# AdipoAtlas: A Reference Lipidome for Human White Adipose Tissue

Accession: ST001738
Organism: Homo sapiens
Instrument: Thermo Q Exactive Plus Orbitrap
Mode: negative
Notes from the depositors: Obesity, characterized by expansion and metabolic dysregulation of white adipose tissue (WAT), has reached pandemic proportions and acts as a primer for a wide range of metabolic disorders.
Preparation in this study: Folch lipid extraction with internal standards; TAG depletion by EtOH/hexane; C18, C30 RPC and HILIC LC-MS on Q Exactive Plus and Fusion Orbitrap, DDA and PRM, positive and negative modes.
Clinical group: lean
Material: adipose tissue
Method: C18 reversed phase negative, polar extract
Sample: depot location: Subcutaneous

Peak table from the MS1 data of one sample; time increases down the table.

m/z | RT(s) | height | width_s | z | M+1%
129.019 | 612 | 5.7e4 | 46 | - | -
587.312 | 612 | 5.7e4 | 11 | 1 | 38
102.932 | 612 | 4.0e4 | 10 | - | -
411.206 | 613 | 3.6e5 | 12 | - | -
547.181 | 613 | 1.6e5 | 17 | - | -
327.254 | 613 | 1.5e5 | 11 | 1 | 24
395.228 | 613 | 1.5e5 | 12 | - | -
488.418 | 613 | 1.3e5 | 7 | - | -
159.939 | 613 | 8.9e4 | 20 | - | -
531.203 | 613 | 6.1e4 | 17 | - | -
161.935 | 613 | 4.4e4 | 19 | - | -
100.933 | 613 | 8.3e5 | 8 | - | -
187.941 | 613 | 1.2e5 | 15 | - | -
294.953 | 613 | 1.1e5 | 11 | - | -
164.947 | 613 | 9.3e4 | 369 | - | -
715.443 | 613 | 4.8e4 | 11 | 1 | 41
116.921 | 614 | 1.6e5 | 31 | - | -
350.239 | 614 | 3.9e4 | 14 | - | -
391.174 | 614 | 3.6e4 | 11 | - | -
415.228 | 614 | 9.3e4 | 17 | 1 | 25
434.340 | 614 | 9.1e4 | 8 | 1 | 26
117.928 | 614 | 7.7e4 | 18 | - | -
232.931 | 614 | 4.0e4 | 10 | - | -
156.981 | 615 | 8.8e4 | 27 | - | -
444.369 | 616 | 4.2e5 | 9 | 1 | 26
621.185 | 616 | 6.7e4 | 15 | - | -
541.164 | 616 | 3.7e4 | 16 | - | -
463.216 | 616 | 1.2e5 | 15 | - | -
443.222 | 617 | 5.8e4 | 20 | - | -
559.295 | 617 | 4.5e4 | 9 | - | -
488.416 | 617 | 4.1e4 | 4 | - | -
440.374 | 618 | 7.0e4 | 9 | 1 | 29
256.874 | 619 | 3.9e4 | 8 | - | -
410.176 | 621 | 9.0e4 | 8 | 1 | 25
497.307 | 621 | 1.2e5 | 10 | 1 | 34
751.143 | 621 | 4.6e4 | 21 | - | -
525.302 | 623 | 3.7e4 | 6 | - | -
310.931 | 626 | 7.5e5 | 11 | - | -
207.931 | 626 | 3.7e4 | 73 | - | -
235.926 | 630 | 8.7e4 | 112 | - | -
326.904 | 631 | 3.8e4 | 107 | - | -
307.264 | 635 | 4.2e4 | 17 | - | -
172.958 | 636 | 6.6e4 | 8 | - | -
505.332 | 639 | 7.2e4 | 9 | 1 | 40
328.903 | 645 | 4.8e4 | 108 | - | -
425.306 | 647 | 1.0e5 | 11 | 1 | 30
601.279 | 647 | 4.3e4 | 7 | 1 | 43
465.304 | 648 | 6.5e5 | 10 | 1 | 27
533.291 | 648 | 1.1e5 | 10 | - | -
451.343 | 648 | 6.8e4 | 20 | - | -
256.955 | 648 | 8.1e4 | 82 | - | -
170.833 | 648 | 5.5e4 | 84 | - | -
947.588 | 649 | 4.8e4 | 8 | 1 | 59
173.926 | 651 | 5.7e4 | 105 | - | -
459.327 | 652 | 1.6e5 | 10 | - | -
545.225 | 652 | 5.4e4 | 9 | - | -
439.321 | 653 | 3.9e4 | 11 | 1 | 32
460.330 | 654 | 6.2e4 | 8 | - | -
383.316 | 654 | 5.7e4 | 10 | - | -
176.923 | 655 | 4.1e4 | 92 | - | -
119.947 | 657 | 9.6e4 | 115 | - | -
300.902 | 658 | 1.6e5 | 109 | - | -
358.861 | 658 | 3.9e4 | 105 | - | -
121.944 | 659 | 3.7e4 | 64 | - | -
108.935 | 659 | 2.0e5 | 107 | - | -
169.833 | 660 | 4.4e4 | 86 | - | -
493.353 | 661 | 6.7e4 | 10 | 1 | 37
259.933 | 663 | 6.0e4 | 108 | - | -
656.824 | 663 | 4.1e4 | 9 | - | -
167.836 | 664 | 5.4e4 | 82 | - | -
356.887 | 664 | 4.4e4 | 96 | - | -
505.332 | 668 | 3.6e4 | 7 | - | -
134.865 | 670 | 1.0e6 | 5 | - | -
500.852 | 671 | 3.7e4 | 79 | - | -
502.411 | 671 | 1.0e5 | 11 | - | -
234.911 | 671 | 5.3e4 | 111 | - | -
462.879 | 672 | 7.6e4 | 107 | - | -
588.837 | 673 | 6.6e4 | 103 | - | -
492.382 | 673 | 3.7e4 | 11 | - | -
265.950 | 673 | 5.6e4 | 107 | - | -
176.900 | 673 | 3.8e4 | 120 | - | -
228.963 | 674 | 7.5e4 | 93 | - | -
302.899 | 674 | 5.5e4 | 109 | - | -
443.247 | 676 | 4.3e4 | 10 | - | -
327.921 | 677 | 4.7e4 | 106 | - | -
372.901 | 678 | 1.5e5 | 107 | - | -
604.871 | 678 | 5.4e4 | 91 | - | -
524.849 | 678 | 3.8e4 | 51 | - | -
430.860 | 681 | 3.7e4 | 92 | - | -
354.909 | 682 | 3.8e4 | 90 | - | -
234.761 | 682 | 1.2e5 | 86 | - | -
504.864 | 684 | 1.3e5 | 104 | - | -
288.936 | 684 | 1.2e5 | 107 | 1 | 11
509.330 | 684 | 4.7e4 | 9 | - | -
463.895 | 684 | 4.0e4 | 104 | - | -
479.320 | 684 | 9.3e4 | 11 | - | -
498.847 | 684 | 4.4e4 | 101 | - | -
432.865 | 684 | 3.7e4 | 88 | - | -
312.875 | 685 | 5.5e4 | 113 | - | -
216.937 | 685 | 7.6e4 | 105 | - | -
243.953 | 685 | 4.2e4 | 66 | - | -
402.885 | 686 | 5.8e4 | 105 | - | -
438.874 | 686 | 5.5e4 | 104 | - | -
197.963 | 687 | 7.3e4 | 107 | - | -
215.868 | 688 | 5.6e4 | 72 | - | -
232.764 | 688 | 1.6e5 | 64 | - | -
394.891 | 688 | 9.7e4 | 108 | - | -
424.911 | 688 | 8.6e4 | 103 | - | -
440.888 | 690 | 2.3e5 | 105 | - | -
363.941 | 690 | 6.2e4 | 90 | - | -
230.766 | 690 | 1.5e5 | 85 | - | -
228.903 | 690 | 5.4e4 | 108 | - | -
295.953 | 690 | 4.4e4 | 106 | - | -
634.821 | 690 | 3.7e4 | 38 | - | -
401.925 | 691 | 6.2e4 | 105 | - | -
230.900 | 691 | 3.6e4 | 109 | - | -
284.924 | 692 | 5.1e4 | 93 | - | -
146.966 | 693 | 1.3e5 | 89 | - | -
246.936 | 693 | 3.7e4 | 109 | - | -
296.951 | 695 | 5.3e4 | 108 | - | -
370.886 | 696 | 7.8e4 | 105 | - | -
515.249 | 696 | 6.1e4 | 10 | - | -
513.253 | 697 | 4.6e5 | 10 | 1 | 28
236.759 | 698 | 4.3e4 | 84 | - | -
515.896 | 699 | 5.2e4 | 87 | - | -
239.949 | 700 | 4.1e4 | 86 | - | -
520.910 | 700 | 4.2e5 | 103 | - | -
362.941 | 700 | 4.0e5 | 105 | - | -
582.880 | 700 | 3.5e5 | 103 | - | -
588.897 | 700 | 2.9e5 | 87 | 1 | 10
374.906 | 700 | 2.5e5 | 106 | - | -
510.881 | 700 | 1.9e5 | 90 | - | -
436.877 | 700 | 1.5e5 | 105 | - | -
578.868 | 700 | 1.3e5 | 56 | - | -
333.938 | 700 | 9.8e4 | 107 | - | -
296.890 | 700 | 8.6e4 | 106 | - | -
352.912 | 700 | 7.5e4 | 105 | - | -
646.856 | 700 | 7.4e4 | 49 | - | -
444.891 | 700 | 7.0e4 | 105 | - | -
396.891 | 700 | 6.6e4 | 104 | - | -
640.838 | 700 | 6.5e4 | 86 | - | -
364.938 | 700 | 6.0e4 | 105 | - | -
298.887 | 700 | 5.3e4 | 106 | - | -
512.878 | 700 | 5.3e4 | 44 | - | -
653.463 | 700 | 5.0e4 | 12 | 1 | 44
333.898 | 700 | 4.9e4 | 57 | - | -
574.848 | 700 | 4.5e4 | 23 | - | -
708.826 | 700 | 4.1e4 | 66 | - | -
323.909 | 700 | 3.8e4 | 61 | - | -
442.894 | 701 | 2.0e5 | 106 | - | -
531.883 | 701 | 4.2e4 | 88 | - | -
225.897 | 701 | 4.6e4 | 72 | - | -
368.889 | 702 | 2.3e5 | 107 | - | -
506.861 | 706 | 4.9e4 | 87 | - | -
583.884 | 708 | 4.6e4 | 59 | - | -
304.914 | 709 | 2.5e5 | 109 | - | -
644.851 | 709 | 1.1e5 | 89 | - | -
472.381 | 709 | 9.3e4 | 5 | - | -
556.267 | 709 | 8.2e4 | 9 | - | -
526.866 | 710 | 6.0e4 | 107 | - | -
446.905 | 710 | 6.1e5 | 106 | 1 | 9
514.893 | 710 | 5.0e5 | 105 | - | -
555.264 | 710 | 2.6e5 | 8 | - | -
650.868 | 710 | 1.8e5 | 86 | - | -
576.863 | 710 | 1.7e5 | 102 | - | -
540.388 | 710 | 1.6e5 | 9 | 1 | 33
586.378 | 710 | 1.5e5 | 10 | - | -
530.867 | 710 | 9.5e4 | 105 | - | -
561.288 | 710 | 7.8e4 | 10 | 1 | 33
598.854 | 710 | 7.6e4 | 92 | - | -
379.921 | 710 | 7.3e4 | 107 | - | -
712.838 | 710 | 7.2e4 | 54 | - | -
571.317 | 710 | 7.1e4 | 11 | - | -
566.834 | 710 | 5.0e4 | 37 | - | -
516.426 | 710 | 4.9e4 | 6 | - | -
557.259 | 710 | 4.5e4 | 8 | - | -
628.873 | 710 | 4.4e4 | 52 | - | -
491.397 | 710 | 4.3e4 | 9 | - | -
118.102 | 710 | 4.0e4 | 8 | - | -
310.931 | 711 | 8.7e5 | 108 | - | -
489.390 | 711 | 8.3e5 | 11 | - | -
426.395 | 711 | 3.5e5 | 8 | 1 | 29
913.583 | 711 | 3.1e5 | 8 | 1 | 62
498.397 | 711 | 2.5e5 | 11 | 1 | 32
508.876 | 711 | 2.1e5 | 104 | 1 | 13
656.885 | 711 | 1.2e5 | 29 | - | -
718.855 | 711 | 1.1e5 | 52 | - | -
248.900 | 711 | 1.0e5 | 381 | - | -
542.364 | 711 | 9.6e4 | 12 | 1 | 37
560.886 | 711 | 7.1e4 | 86 | - | -
786.842 | 711 | 6.8e4 | 41 | - | -
356.924 | 711 | 6.4e4 | 106 | - | -
395.908 | 711 | 6.4e4 | 104 | - | -
634.890 | 711 | 4.9e4 | 23 | - | -
594.854 | 711 | 4.7e4 | 62 | - | -
384.875 | 711 | 1.1e5 | 114 | - | -
364.877 | 711 | 4.4e4 | 109 | - | -
537.900 | 711 | 3.9e4 | 78 | - | -
520.849 | 712 | 8.1e4 | 104 | - | -
666.841 | 712 | 5.5e4 | 28 | - | -
469.912 | 712 | 5.4e4 | 91 | - | -
380.863 | 712 | 4.0e4 | 54 | - | -
490.394 | 712 | 2.3e5 | 11 | - | -
472.418 | 712 | 1.1e5 | 5 | - | -
497.401 | 712 | 6.1e4 | 11 | - | -
848.812 | 712 | 3.7e4 | 14 | - | -
521.913 | 713 | 3.7e4 | 86 | - | -
780.825 | 713 | 4.9e4 | 26 | - | -
472.423 | 713 | 3.8e4 | 9 | - | -
724.872 | 714 | 5.3e4 | 51 | - | -
430.928 | 714 | 1.1e5 | 105 | - | -
492.898 | 714 | 7.8e4 | 104 | - | -
536.884 | 714 | 7.7e4 | 106 | - | -
587.381 | 714 | 6.0e4 | 10 | - | -
154.919 | 715 | 5.4e4 | 160 | - | -
452.862 | 715 | 9.0e4 | 106 | - | -
472.383 | 716 | 6.3e4 | 5 | - | -
498.915 | 717 | 8.4e4 | 103 | - | -
166.924 | 719 | 1.0e5 | 271 | - | -
493.335 | 720 | 1.4e5 | 10 | 1 | 30
148.949 | 721 | 7.0e4 | 110 | - | -
566.903 | 721 | 5.8e4 | 102 | - | -
762.540 | 721 | 5.7e4 | 13 | - | -
572.851 | 722 | 1.1e5 | 102 | - | -
961.604 | 723 | 3.5e5 | 7 | 1 | 61
951.575 | 723 | 1.6e5 | 8 | 1 | 71
915.598 | 724 | 5.2e5 | 8 | 1 | 63
978.594 | 724 | 5.0e4 | 7 | 1 | 67
376.903 | 724 | 7.4e4 | 107 | - | -
505.332 | 731 | 1.6e5 | 9 | 1 | 36
413.195 | 731 | 4.1e4 | 18 | - | -
117.919 | 732 | 4.2e4 | 14 | - | -
309.280 | 733 | 2.0e5 | 12 | 1 | 22
186.929 | 733 | 2.6e5 | 564 | - | -
651.461 | 733 | 5.1e4 | 8 | - | -
587.236 | 734 | 4.7e5 | 8 | 1 | 31
516.426 | 734 | 2.8e5 | 8 | 1 | 33
160.935 | 734 | 2.5e5 | 13 | - | -
159.975 | 734 | 1.8e5 | 18 | - | -
506.398 | 734 | 1.2e5 | 8 | 1 | 31
618.187 | 734 | 1.0e5 | 13 | - | -
533.417 | 734 | 4.7e4 | 6 | - | -
556.217 | 734 | 4.5e4 | 10 | - | -
602.210 | 734 | 4.5e4 | 13 | - | -
652.464 | 734 | 4.4e4 | 9 | - | -
384.193 | 734 | 4.2e4 | 9 | - | -
325.184 | 734 | 4.0e4 | 10 | - | -
466.235 | 734 | 8.4e4 | 9 | 1 | 23
352.255 | 734 | 7.5e4 | 11 | 1 | 20
418.247 | 734 | 6.2e4 | 11 | 1 | 18
549.197 | 734 | 5.9e4 | 13 | - | -
686.175 | 734 | 5.7e4 | 13 | 1 | 24
446.242 | 734 | 5.0e4 | 12 | - | -
115.021 | 734 | 4.0e4 | 13 | - | -
445.238 | 734 | 4.0e4 | 11 | - | -
101.934 | 735 | 8.7e4 | 17 | - | -
414.225 | 735 | 8.5e4 | 10 | 1 | 21
482.213 | 735 | 8.1e4 | 12 | 1 | 29
187.942 | 735 | 6.4e4 | 15 | - | -
413.222 | 735 | 5.8e4 | 12 | - | -
465.231 | 735 | 5.6e4 | 9 | - | -
398.248 | 735 | 4.3e4 | 12 | - | -
417.243 | 735 | 4.3e4 | 12 | - | -
617.184 | 736 | 7.0e4 | 15 | - | -
159.939 | 736 | 6.5e4 | 15 | - | -
624.204 | 736 | 4.0e4 | 12 | - | -
265.148 | 736 | 6.5e4 | 10 | - | -
351.251 | 736 | 4.9e4 | 10 | - | -
451.291 | 736 | 4.6e4 | 13 | - | -
685.171 | 736 | 4.2e4 | 14 | - | -
116.921 | 737 | 1.4e5 | 17 | - | -
550.200 | 737 | 8.6e4 | 12 | - | -
481.209 | 737 | 6.8e4 | 11 | - | -
160.974 | 737 | 4.9e4 | 16 | - | -
284.267 | 737 | 3.8e5 | 11 | 1 | 17
283.264 | 737 | 3.1e5 | 11 | - | -
156.981 | 737 | 8.4e4 | 17 | - | -
270.891 | 739 | 3.6e4 | 103 | - | -
204.124 | 740 | 4.6e4 | 21 | - | -
412.192 | 740 | 3.9e4 | 11 | - | -
545.225 | 744 | 9.4e5 | 10 | 1 | 30
507.351 | 744 | 4.2e4 | 10 | - | -
311.295 | 746 | 4.0e4 | 11 | - | -
232.914 | 747 | 1.7e5 | 35 | - | -
724.872 | 748 | 4.4e4 | 25 | - | -
169.833 | 749 | 3.7e4 | 23 | - | -
216.937 | 749 | 5.8e4 | 6 | - | -
216.937 | 751 | 6.9e4 | 23 | - | -
956.597 | 751 | 6.0e4 | 9 | - | -
955.593 | 753 | 9.2e4 | 9 | - | -
486.416 | 754 | 7.3e4 | 10 | - | -
234.912 | 755 | 5.6e4 | 31 | - | -
438.874 | 755 | 4.9e4 | 27 | - | -
170.833 | 755 | 4.7e4 | 23 | - | -
640.838 | 756 | 6.6e4 | 25 | - | -
230.900 | 756 | 4.3e4 | 27 | - | -
364.877 | 757 | 4.5e4 | 28 | - | -
712.838 | 757 | 6.6e4 | 23 | - | -
646.856 | 757 | 5.1e4 | 23 | - | -
228.903 | 757 | 5.1e4 | 27 | - | -
566.903 | 758 | 6.3e4 | 26 | - | -
432.865 | 758 | 3.9e4 | 22 | - | -
264.934 | 758 | 4.8e4 | 154 | - | -
594.854 | 759 | 4.0e4 | 28 | - | -
175.968 | 759 | 3.6e4 | 27 | - | -
957.609 | 759 | 1.7e5 | 7 | 1 | 65
510.881 | 759 | 1.4e5 | 28 | - | -
234.761 | 759 | 1.2e5 | 23 | - | -
718.855 | 759 | 9.2e4 | 25 | - | -
498.847 | 759 | 4.7e4 | 23 | - | -
232.764 | 760 | 1.4e5 | 21 | - | -
372.901 | 760 | 1.4e5 | 189 | - | -
284.924 | 760 | 5.8e4 | 26 | - | -
298.887 | 760 | 5.0e4 | 29 | - | -
708.826 | 760 | 4.3e4 | 22 | - | -
370.886 | 761 | 7.7e4 | 29 | - | -
515.896 | 761 | 6.0e4 | 26 | 1 | 31
786.843 | 761 | 4.9e4 | 23 | - | -
506.861 | 761 | 4.9e4 | 24 | - | -
512.878 | 761 | 4.8e4 | 20 | - | -
634.890 | 761 | 3.8e4 | 24 | - | -
236.759 | 763 | 4.0e4 | 21 | - | -
574.848 | 763 | 3.9e4 | 23 | - | -
230.766 | 764 | 1.2e5 | 25 | - | -
311.934 | 764 | 6.1e4 | 154 | - | -
656.824 | 764 | 3.8e4 | 26 | - | -
160.976 | 767 | 1.2e5 | 601 | - | -
409.311 | 769 | 7.0e4 | 11 | 1 | 39
593.406 | 771 | 1.2e5 | 10 | 1 | 40
631.479 | 771 | 7.3e4 | 11 | 1 | 37
827.478 | 772 | 1.6e5 | 17 | - | -
843.524 | 772 | 4.8e4 | 10 | - | -
896.468 | 772 | 3.9e4 | 18 | - | -
957.435 | 772 | 3.8e4 | 11 | - | -
511.237 | 773 | 5.2e4 | 9 | 1 | 32
759.490 | 774 | 3.6e5 | 16 | 1 | 42
840.524 | 774 | 2.7e5 | 11 | 1 | 48
986.528 | 774 | 1.4e5 | 11 | 1 | 51
895.465 | 774 | 8.9e4 | 18 | - | -
908.511 | 774 | 5.6e4 | 9 | 1 | 51
918.540 | 774 | 5.2e5 | 10 | 1 | 51
749.461 | 774 | 3.7e4 | 15 | 1 | 51
804.546 | 775 | 2.0e5 | 9 | 1 | 53
828.481 | 775 | 6.9e4 | 16 | - | -
681.474 | 775 | 5.7e4 | 15 | - | -
867.543 | 775 | 5.2e4 | 12 | - | -
206.972 | 775 | 4.3e5 | 121 | - | -
963.452 | 778 | 5.0e4 | 17 | - | -
1054.515 | 778 | 4.5e4 | 10 | - | -
173.926 | 784 | 5.1e4 | 110 | - | -
170.833 | 788 | 4.2e4 | 20 | - | -
288.936 | 790 | 1.1e5 | 218 | - | -
705.490 | 799 | 4.1e5 | 11 | - | -
802.477 | 799 | 1.9e5 | 11 | - | -
747.462 | 799 | 6.2e4 | 8 | - | -
750.422 | 799 | 5.1e4 | 10 | 1 | 51
814.446 | 799 | 5.1e4 | 10 | - | -
740.393 | 799 | 3.8e4 | 9 | 1 | 39
824.475 | 799 | 2.8e5 | 10 | 1 | 50
642.493 | 799 | 2.0e5 | 8 | 1 | 35
818.458 | 799 | 3.8e4 | 9 | - | -
803.480 | 800 | 9.6e4 | 11 | 1 | 31
690.506 | 801 | 6.3e5 | 10 | - | -
706.494 | 801 | 1.6e5 | 10 | 1 | 27
746.459 | 801 | 1.3e5 | 10 | - | -
508.876 | 809 | 2.0e5 | 117 | - | -
576.863 | 809 | 1.7e5 | 113 | - | -
172.941 | 809 | 3.8e4 | 59 | - | -
780.825 | 809 | 5.7e4 | 35 | - | -
708.826 | 809 | 5.0e4 | 69 | - | -
530.867 | 811 | 8.9e4 | 108 | - | -
447.909 | 811 | 6.5e4 | 106 | - | -
236.759 | 812 | 4.5e4 | 66 | - | -
520.849 | 813 | 6.7e4 | 100 | - | -
239.949 | 813 | 3.9e4 | 59 | - | -
232.764 | 814 | 1.6e5 | 81 | - | -
265.950 | 814 | 6.4e4 | 100 | - | -
506.861 | 814 | 5.8e4 | 80 | - | -
438.874 | 814 | 5.4e4 | 108 | - | -
566.834 | 814 | 4.0e4 | 62 | - | -
167.836 | 815 | 4.4e4 | 50 | - | -
400.909 | 816 | 8.8e4 | 116 | - | -
142.896 | 816 | 8.7e4 | 249 | - | -
352.912 | 816 | 8.4e4 | 82 | - | -
333.938 | 819 | 9.6e4 | 108 | - | -
446.905 | 819 | 6.5e5 | 218 | - | -
230.766 | 819 | 1.4e5 | 80 | - | -
216.937 | 819 | 6.7e4 | 53 | - | -
243.953 | 819 | 4.0e4 | 36 | - | -
514.893 | 821 | 5.9e5 | 111 | - | -
306.919 | 821 | 4.0e5 | 179 | 1 | 6
462.879 | 821 | 8.0e4 | 112 | - | -
395.908 | 821 | 6.2e4 | 109 | - | -
512.878 | 821 | 5.6e4 | 72 | - | -
396.891 | 821 | 5.4e4 | 119 | - | -
537.900 | 821 | 4.5e4 | 73 | - | -
390.891 | 821 | 1.2e5 | 115 | - | -
243.947 | 822 | 6.8e4 | 235 | - | -
244.888 | 822 | 6.8e4 | 86 | - | -
169.833 | 822 | 3.8e4 | 56 | - | -
